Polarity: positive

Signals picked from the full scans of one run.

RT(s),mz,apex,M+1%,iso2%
607,183.076,4.1e0,-,-
607,101.062,1.3e1,-,-
607,129.051,6.1e0,-,-
607,112.094,3.0e0,-,-
608,146.971,9.7e0,-,-
608,128.957,3.5e1,-,-
609,243.882,1.0e1,-,-
609,109.523,1.0e1,-,-
609,148.964,5.1e0,-,-
610,112.521,2.0e1,-,-
611,158.006,2.6e1,-,-
611,113.020,2.1e1,-,-
611,153.982,1.3e1,-,-
611,101.502,7.1e0,-,-
611,111.980,1.4e1,-,-
611,338.224,1.1e1,-,-
611,100.018,8.1e0,-,-
612,184.988,6.4e1,-,-
613,143.967,3.1e1,-,-
613,139.013,1.2e1,-,-
614,172.977,2.2e1,-,-
614,157.013,5.6e0,-,-
615,112.520,2.3e1,-,-
615,169.988,1.5e1,-,-
615,101.067,2.7e1,-,-
615,151.978,5.1e0,-,-
616,165.983,1.3e1,-,-
617,111.523,3.9e1,-,-
617,112.515,1.8e1,-,-
617,110.523,9.9e0,-,-
617,101.007,6.1e0,-,-
617,114.021,6.9e0,-,-
618,172.985,2.1e1,-,-
618,187.961,1.4e1,-,-
618,101.007,6.1e0,-,-
618,114.969,7.7e0,-,-
619,157.990,1.2e1,-,-
619,165.968,5.1e0,-,-
619,156.977,1.9e1,-,-
619,144.985,7.0e0,-,-
620,241.875,2.7e1,-,-
620,128.955,4.4e1,-,-
620,141.002,2.3e1,-,-
620,109.519,5.1e0,-,-
621,158.006,3.2e1,-,-
621,139.988,2.3e1,-,-
623,112.959,9.5e0,-,-
624,143.962,3.0e1,-,-
625,139.016,1.7e1,-,-
625,201.021,9.4e0,-,-
626,185.989,8.1e0,-,-
626,346.295,1.2e1,-,-
626,129.036,8.6e0,-,-
626,109.519,5.1e0,-,-
627,112.524,1.8e1,-,-
627,182.979,3.9e1,-,-
628,306.910,4.1e0,-,-
629,111.640,6.1e0,-,-
629,102.515,4.1e0,-,-
629,113.970,3.5e1,-,-
629,128.955,3.5e1,-,-
629,115.973,1.3e1,-,-
629,145.963,1.3e1,-,-
630,142.970,1.1e1,-,-
630,284.906,8.1e0,-,-
630,356.898,4.1e0,-,-
631,100.012,9.1e0,-,-
632,128.959,3.4e1,-,-
633,139.990,2.4e1,-,-
633,114.966,1.2e1,-,-
633,243.875,8.1e0,-,-
634,115.961,1.3e1,-,-
634,699.318,1.2e1,-,-
634,112.966,7.4e0,-,-
635,141.962,8.0e1,-,-
635,241.886,3.7e1,-,-
635,111.518,3.3e1,-,-
635,171.998,2.2e1,-,-
635,140.952,1.0e1,-,-
635,113.969,3.3e1,-,-
635,159.974,2.1e1,-,-
635,148.977,8.4e0,-,-
636,181.131,7.1e0,-,-
637,114.021,1.2e1,-,-
637,100.509,3.1e1,-,-
638,110.021,6.8e1,-,-
638,112.512,1.3e1,-,-
638,130.012,1.2e1,-,-
639,184.985,6.7e1,-,-
639,159.964,2.0e1,-,-
639,113.019,2.3e1,-,-
639,117.925,4.1e0,-,-
640,131.980,4.1e0,-,-
640,353.251,1.2e1,-,-
641,169.986,1.6e1,-,-
641,129.036,1.0e1,-,-
642,113.966,3.6e1,-,-
642,100.019,1.0e1,-,-
643,156.965,1.6e1,-,-
643,158.011,2.9e1,-,-
644,130.009,1.4e1,-,-
645,100.510,3.2e1,-,-
646,130.969,6.1e1,-,-
646,102.092,6.1e0,-,-
647,125.987,6.1e0,-,-
647,249.939,4.1e0,-,-
648,113.969,4.6e1,-,-
649,128.971,1.8e1,-,-
649,111.522,4.8e1,-,-
649,153.991,2.2e1,-,-
649,115.961,1.4e1,-,-
649,111.973,6.7e0,-,-
650,119.052,5.1e0,-,-
650,102.033,1.6e1,-,-
651,154.989,3.4e1,-,-
651,139.990,2.9e1,-,-
651,137.966,7.1e0,-,-
651,148.970,7.1e0,-,-
651,202.964,6.1e0,-,-
652,156.970,2.1e1,-,-
653,102.012,1.1e1,-,-
654,113.965,4.5e1,-,-
654,140.999,2.6e1,-,-
655,128.948,2.8e1,-,-
655,100.022,8.1e0,-,-
655,141.964,7.5e1,-,-
656,112.515,2.9e1,-,-
656,126.962,6.1e0,-,-
657,140.993,2.2e1,-,-
657,130.003,9.1e0,-,-
657,138.996,5.9e0,-,-
658,153.980,1.5e1,-,-
658,112.964,1.4e1,-,-
658,115.969,1.6e1,-,-
658,109.025,6.5e0,-,-
659,158.008,2.6e1,-,-
661,142.980,1.2e1,-,-
661,165.051,3.0e0,-,-
662,110.019,7.4e1,-,-
662,130.971,5.6e1,-,-
662,166.003,1.1e1,-,-
663,100.510,4.2e1,-,-
663,147.041,5.1e0,-,-
664,125.961,5.1e0,-,-
664,245.875,5.1e0,-,-
664,130.009,1.5e1,-,-
664,102.504,6.8e0,-,-
665,141.976,3.6e1,-,-
665,130.969,5.8e1,-,-
665,153.991,1.5e1,-,-
665,114.015,9.1e0,-,-
668,101.019,4.5e0,-,-
668,141.965,7.7e1,-,-
669,165.979,1.3e1,-,-
669,112.960,7.1e0,-,-
669,389.833,5.1e0,-,-
669,113.967,4.4e1,-,-
669,128.952,2.6e1,-,-
670,130.031,5.1e0,-,-
671,520.315,2.3e1,-,-
671,239.889,5.1e0,-,-
671,137.961,3.6e0,-,-
672,111.523,5.1e1,-,-
672,128.958,3.3e1,-,-
673,154.981,4.0e1,-,-
673,111.769,4.1e0,-,-
674,110.020,7.8e1,-,-
674,113.018,2.5e1,-,-
674,165.975,1.1e1,-,-
674,114.012,7.2e0,-,-
675,111.519,3.8e1,-,-
675,521.363,1.2e1,-,-
675,101.510,7.1e0,-,-
675,110.515,7.0e0,-,-
676,139.988,3.2e1,-,-
676,201.008,1.2e1,-,-
676,130.015,9.4e0,-,-
677,101.008,6.0e0,-,-
677,158.003,2.3e1,-,-
678,111.523,4.7e1,-,-
678,176.963,8.1e0,-,-
679,171.990,1.8e1,-,-
680,115.961,8.7e0,-,-
680,128.958,3.1e1,-,-
680,521.319,1.9e1,-,-
681,224.000,1.7e1,-,-
682,154.967,2.0e1,-,-
682,537.286,1.2e1,-,-
682,182.977,4.9e1,-,-
682,111.518,3.0e1,-,-
682,117.972,4.1e0,-,-
683,521.334,3.3e1,-,-
683,139.991,3.4e1,-,-
684,149.956,1.2e1,-,-
684,145.003,6.1e0,-,-
684,151.959,4.1e0,-,-
685,520.339,9.1e1,-,-
685,130.969,5.1e1,-,-
686,112.519,2.7e1,-,-
687,141.962,7.5e1,-,-
